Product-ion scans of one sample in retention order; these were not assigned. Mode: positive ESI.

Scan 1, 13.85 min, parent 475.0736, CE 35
439.1096 100
457.0311 12

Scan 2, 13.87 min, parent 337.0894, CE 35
319.1719 100
174.0819 51
328.3494 48
301.1487 19
191.1337 15
204.0451 7
233.0225 7
327.1947 7
273.0667 7
291.1011 6

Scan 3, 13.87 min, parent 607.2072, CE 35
589.1531 100
588.5447 35
397.0421 8
445.1353 6
416.9540 5
325.1263 5
409.1017 3
597.4576 3
336.0057 3
553.2441 3

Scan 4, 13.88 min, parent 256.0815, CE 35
123.9248 100
238.1031 3

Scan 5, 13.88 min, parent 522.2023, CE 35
504.1711 100
360.1877 20
477.8110 19
392.9427 14
325.2155 13
487.2268 12
420.9739 11
350.0916 10
256.2411 10
314.3005 10

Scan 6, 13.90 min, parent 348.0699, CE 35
135.9258 100
118.9615 6

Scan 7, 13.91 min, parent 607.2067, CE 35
589.3593 100
588.6852 73
445.1405 56
533.0071 33
462.3911 21
493.3569 19
516.8595 18
424.3705 17
486.2875 15
570.3553 14

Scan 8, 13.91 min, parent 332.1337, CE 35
314.1732 100
170.0273 9
152.0783 7
108.0007 2

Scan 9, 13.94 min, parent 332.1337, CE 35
314.1708 100
170.0051 9
152.0538 7
108.0078 2

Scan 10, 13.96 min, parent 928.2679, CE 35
308.2031 100

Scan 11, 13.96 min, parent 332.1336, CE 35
314.1635 100
170.0189 9
152.0654 7
108.0442 3
135.9659 2

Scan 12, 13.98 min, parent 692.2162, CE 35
353.1478 100
499.0665 56
529.1443 44
425.0987 32
613.2366 23
499.7433 21
631.0861 21
491.4412 19
674.1154 15
383.2380 12

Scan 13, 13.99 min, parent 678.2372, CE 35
293.0828 100
439.2287 41
308.2264 41
660.2372 40
659.3231 38
545.4609 30
492.5765 27
501.2651 26
424.9988 23
369.1017 21

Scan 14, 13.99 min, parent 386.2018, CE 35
117.9307 100
268.9073 33
250.0652 9
368.3225 4
224.0954 3
135.8974 2

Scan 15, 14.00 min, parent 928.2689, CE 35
664.3811 100
883.3831 94
909.8091 88
485.2964 68

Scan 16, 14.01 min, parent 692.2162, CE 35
353.1408 100
499.8318 44
529.0515 37
425.2535 36
530.1449 34
307.1326 23
630.9922 23
349.2886 22
498.7477 20
491.4265 19

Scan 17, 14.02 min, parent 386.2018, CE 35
117.9989 100
268.9234 29
249.9587 9
224.1197 4
368.3896 4
367.3706 2

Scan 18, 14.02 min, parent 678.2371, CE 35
293.1137 100
308.2537 84
659.3041 68
439.0009 64
660.4866 51
544.6359 36
545.9955 28
516.4637 25
306.9906 21
514.9260 19

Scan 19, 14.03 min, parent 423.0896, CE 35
246.9552 100
358.6909 12
405.2397 7
348.1402 7
404.2932 6
261.1730 5
377.1014 4
363.0772 4
290.2571 3

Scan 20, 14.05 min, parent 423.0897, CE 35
247.0050 100
358.7454 15
405.1292 11
404.1849 8
377.1752 6
348.1608 6
362.7239 5
261.1379 5
330.2850 3
363.3535 3

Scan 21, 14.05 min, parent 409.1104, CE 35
261.1323 100
391.2318 40
334.1677 25
232.1833 24
279.0980 24
262.0890 22
231.1124 20
246.2168 14
390.1228 12
129.9869 11

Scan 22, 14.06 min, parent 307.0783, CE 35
129.9961 100
289.2114 43
243.1951 3
177.0815 3
186.1125 3
190.0416 3
178.9724 3
211.2296 3
218.0776 2

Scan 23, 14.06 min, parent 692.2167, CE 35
631.0231 100
353.0458 75
308.3120 51
673.4665 38
674.3557 37
646.1080 32
512.4785 31
475.5754 30
425.1677 27
385.3804 27

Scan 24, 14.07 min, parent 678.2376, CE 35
293.0060 100
294.0423 59
492.8671 50
516.4763 47
308.3077 41
311.0589 36
355.3096 36
544.6568 35
465.2698 33
485.1204 32

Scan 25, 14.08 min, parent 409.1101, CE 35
391.1520 100
261.0149 91
334.1317 28
390.2320 22
231.0332 22
280.1939 20
274.0497 19
372.3255 15
279.1541 14
292.9916 9

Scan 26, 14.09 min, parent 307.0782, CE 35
130.0384 100
289.0299 100
275.7055 36
290.1120 13
261.0040 12
277.1040 10
243.1853 9
279.0693 8
190.1576 7
169.9738 7

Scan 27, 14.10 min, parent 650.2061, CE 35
632.0770 100
547.4606 93
613.3038 71
351.1556 65
490.1154 61
591.2380 59
614.3520 58
521.5727 57
432.2659 56
561.5482 52

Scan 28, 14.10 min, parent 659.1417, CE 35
493.2191 100
469.2374 30
337.1072 21
641.3073 11
511.2711 6
483.1389 5
361.0505 3
497.0922 3
640.3533 2

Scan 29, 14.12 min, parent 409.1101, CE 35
261.0385 100
391.2108 92
390.3346 40
280.2353 34
279.1935 29
363.0130 24
372.4568 18
246.0936 14
231.0697 14
204.0857 10

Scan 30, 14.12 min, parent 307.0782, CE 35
129.9936 100
289.0830 100
299.3065 23
261.0790 22
288.1178 17
186.0520 13
218.0518 13
201.1142 12
232.0833 7
125.9716 7

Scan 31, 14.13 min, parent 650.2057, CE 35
478.7776 100
632.1341 88
487.7372 62
308.1808 53
447.0068 51
631.2526 44
480.8713 44
294.2714 32
324.9881 32
368.2679 32

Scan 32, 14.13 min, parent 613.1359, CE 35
484.1434 100
355.1935 69
595.3366 29
409.1097 20
594.4524 7
436.9945 4
466.3035 3
538.1501 3
509.5193 3
485.0753 2

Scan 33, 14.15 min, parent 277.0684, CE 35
235.2330 100
148.0612 70
231.0319 60
259.1174 58
217.0775 29
129.9931 21
198.9709 19
210.0589 13
211.1382 12
258.1204 10

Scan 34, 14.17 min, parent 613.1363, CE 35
484.2454 100
355.2021 71
409.1720 43
595.2444 20
437.0673 8
243.0653 7
466.1769 5
538.2425 5
550.9985 4

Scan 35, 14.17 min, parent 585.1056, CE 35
456.1432 100
381.2335 63
567.1432 40
409.2008 32
423.1005 28
566.3829 19
493.0771 18
405.1199 16
352.8264 11
440.8495 10

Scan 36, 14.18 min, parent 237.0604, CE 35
166.0410 100
219.1112 90
204.7560 57
191.0542 57
180.1335 46
177.0149 35
208.9885 31
167.0679 29
193.0792 28
206.9902 21

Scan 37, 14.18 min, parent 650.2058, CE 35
547.3923 100
488.2040 76
518.4453 56
537.5706 49
428.4203 47
568.6824 47
325.3228 44
429.9609 41
287.8572 37
351.3387 34

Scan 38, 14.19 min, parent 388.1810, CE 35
208.8007 100
325.0479 78
370.3802 75
371.3593 33
369.0714 15
285.0486 7
328.1525 6
144.9444 5
271.9200 5
289.2033 4

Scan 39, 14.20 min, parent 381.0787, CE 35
201.0289 100
218.9575 87
319.0221 72
251.1270 47
363.1726 38
291.1119 30
362.3287 21
293.1034 19
335.8698 11
320.8994 8

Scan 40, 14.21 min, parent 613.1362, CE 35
484.1476 100
409.2079 83
355.1781 56
595.2067 27
242.9716 11
594.2188 6
479.0424 5
436.8398 5
538.4854 4
390.9215 4

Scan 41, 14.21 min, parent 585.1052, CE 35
456.1467 100
381.2473 88
567.0977 55
451.1835 21
492.9148 19
439.0179 15
510.0477 14
409.0759 14
525.0156 13
235.0549 13

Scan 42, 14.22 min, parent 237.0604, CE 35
166.0907 100
180.0102 70
190.9994 64
219.1419 54
192.9192 30
186.9084 29
167.0753 24
150.9753 19
217.9957 19
195.2502 14

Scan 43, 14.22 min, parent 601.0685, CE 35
439.1108 100
397.0254 24
420.9964 24
379.0127 23
277.0418 11
307.0134 8
402.9814 6
319.0208 6
583.0313 5
329.0145 4

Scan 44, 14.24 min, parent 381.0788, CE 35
200.9715 100
219.0890 96
319.1502 60
251.0427 47
291.0720 36
363.0696 34
362.2173 12
345.0389 8
233.0586 8
265.1140 7

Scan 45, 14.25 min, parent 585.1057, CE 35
381.1249 100
456.2034 80
480.1459 42
423.1138 29
409.1154 27
567.2662 23
321.0622 14
452.3104 12
358.3365 12
450.9799 10

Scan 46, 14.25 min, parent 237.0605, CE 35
166.0950 100
219.1419 40
190.9364 32
179.1026 21
192.9966 21
177.1304 19
186.9297 10
169.0980 9
228.2255 6
119.9745 6

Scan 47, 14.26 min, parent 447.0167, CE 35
429.2129 100
355.0717 85
314.1915 54
428.5125 29
340.3433 27
281.2444 27
384.2863 21
346.3876 18
312.8966 16
419.8675 16

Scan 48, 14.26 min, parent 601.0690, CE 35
439.0349 100
420.9904 24
397.0190 24
379.0604 21
277.0980 11
403.0106 7
319.0074 7
306.9814 7
582.9966 5
329.0806 5

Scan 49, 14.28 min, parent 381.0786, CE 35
200.9801 100
219.0706 94
251.1212 78
319.1146 76
362.9994 27
291.0316 24
233.0997 11
265.0146 9
259.0645 8
252.2051 8

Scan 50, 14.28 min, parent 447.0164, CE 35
354.9922 100
429.3859 61
428.2573 47
385.3951 26
293.0703 23
346.1867 14
384.3794 14
314.2147 13
414.8854 13
305.1220 11

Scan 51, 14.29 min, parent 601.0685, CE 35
438.9796 100
420.9650 25
396.9578 23
378.9262 22
277.1155 13
306.9746 9
402.9999 7
319.0502 6
582.9428 5
328.9882 4

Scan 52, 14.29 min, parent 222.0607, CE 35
186.8715 100
204.8322 13
169.0218 10
203.9231 8
112.9920 8

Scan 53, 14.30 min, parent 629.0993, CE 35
425.0876 100
611.0057 42
379.1429 11
536.9955 11
467.1638 5
277.0927 3
481.1287 3
567.1276 3
583.2538 3

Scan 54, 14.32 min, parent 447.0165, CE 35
355.1473 100
367.3191 46
315.1609 39
351.6564 38
321.1991 26
349.1124 23
304.8161 18
181.0891 18
286.6996 18
430.1881 18

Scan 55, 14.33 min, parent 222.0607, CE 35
186.8038 100
204.1031 13
204.8481 12
169.0296 9
112.9653 9

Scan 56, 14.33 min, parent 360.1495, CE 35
341.4121 100
324.8509 44
270.1359 12
106.0829 7
212.9674 6
288.7795 6
179.9023 5
343.2055 5
197.9765 4
315.3210 3

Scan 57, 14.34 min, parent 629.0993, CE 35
425.0655 100
611.0688 33
379.1296 12
537.1005 10
467.1418 8
567.0497 3
481.0541 3
277.1497 3
375.2515 2
583.0653 2

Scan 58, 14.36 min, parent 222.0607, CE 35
186.7804 100
204.8207 15
203.9895 10
168.9266 9
112.9624 8

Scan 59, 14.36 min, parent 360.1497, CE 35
342.2227 100
324.9436 57
198.1708 36
324.3114 18
313.7801 18
342.9067 18
350.7596 17
288.9213 16
315.7818 10
103.0440 9

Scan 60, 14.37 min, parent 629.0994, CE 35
425.0926 100
611.0302 42
379.1459 13
537.1522 7
467.0773 7
567.1336 4
583.1127 3
592.9322 3
277.0545 3
481.1810 2

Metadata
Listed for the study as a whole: Petroselinum crispum, blank sample
Mass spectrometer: LTQ-FT (Thermo Fisher Scientific)
This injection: organism: Petroselinum crispum; cultivar: Paramount; treatment: cultivation shelf grown; tissue: shoot
Data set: LC-MS analysis of parsley
